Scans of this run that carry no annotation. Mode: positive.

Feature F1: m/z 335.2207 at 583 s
mz,intensity
81.070,21
95.085,17
107.085,17
121.101,16
131.085,15
145.101,16
159.117,17
169.101,15
173.096,16
173.133,13
175.112,13
183.117,16
187.112,30
239.180,13
253.194,14
257.190,99
275.200,21
285.148,13
299.200,38
303.159,18
317.211,45
335.217,100

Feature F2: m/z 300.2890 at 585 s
mz,intensity
86.060,5
100.076,13
282.279,100
300.290,26

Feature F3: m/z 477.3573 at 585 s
mz,intensity
81.070,54
83.049,39
93.070,34
95.049,21
95.086,72
105.070,44
107.086,64
109.101,45
119.086,75
121.101,40
123.080,26
125.096,29
131.085,23
133.101,31
135.117,28
147.117,32
157.102,21
159.117,100
173.132,24
175.148,62
177.127,53
187.148,23

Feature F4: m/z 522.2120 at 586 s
mz,intensity
81.063,3
135.080,100
393.133,42
397.769,4

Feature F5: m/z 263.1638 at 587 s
mz,intensity
91.054,8
95.085,10
105.070,4
107.085,4
109.101,4
117.070,4
119.086,9
133.101,5
135.080,4
143.086,4
147.117,4
157.102,3
161.096,18
175.112,4
175.148,20
179.107,3
203.143,19
207.101,42
231.136,4
235.169,5
245.152,4
263.163,100

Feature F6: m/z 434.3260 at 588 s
mz,intensity
93.070,3
112.112,100
177.127,3
398.306,4
416.316,25
434.327,73

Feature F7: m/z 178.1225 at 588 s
mz,intensity
88.022,1
91.054,13
119.049,42
178.123,100

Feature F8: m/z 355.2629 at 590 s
mz,intensity
79.055,2
81.070,32
90.977,2
93.070,3
95.085,11
99.044,2
99.080,43
103.075,16
104.079,3
129.070,2
133.101,4
143.086,4
157.101,2
171.117,100
239.179,60
245.153,2
251.179,33
269.190,35
287.200,32
308.901,4
337.252,4
355.263,23

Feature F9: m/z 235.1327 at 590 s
mz,intensity
81.070,4
86.097,15
95.086,8
105.033,4
105.069,5
107.085,5
119.085,7
124.087,5
133.101,13
147.117,8
159.117,7
161.096,6
161.132,13
170.958,5
175.111,48
175.149,13
179.070,100
179.107,21
189.127,6
217.123,6
217.159,5
235.133,41

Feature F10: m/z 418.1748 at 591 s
mz,intensity
83.034,2
111.884,2
156.032,5
194.115,29
208.131,15
336.251,100
336.289,5
338.255,4
377.193,5
418.174,10

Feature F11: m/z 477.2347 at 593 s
mz,intensity
135.080,6
145.102,5
157.066,5
288.753,5
395.363,26
437.490,5
477.236,100

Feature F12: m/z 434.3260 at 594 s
mz,intensity
93.070,2
112.112,100
177.127,5
398.305,7
416.316,40
434.327,81

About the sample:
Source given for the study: environmental samples
Acquired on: Q Exactive
Preparation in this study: Seawater dissolved organic matter extracted by solid phase extraction on PPL cartridges; analysed by LC-MS/MS on a Q Exactive.
Extract: PPL solid phase extraction
Setting: coral reef
Material: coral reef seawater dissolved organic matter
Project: Coral Reef DOM - HRAMP
MassIVE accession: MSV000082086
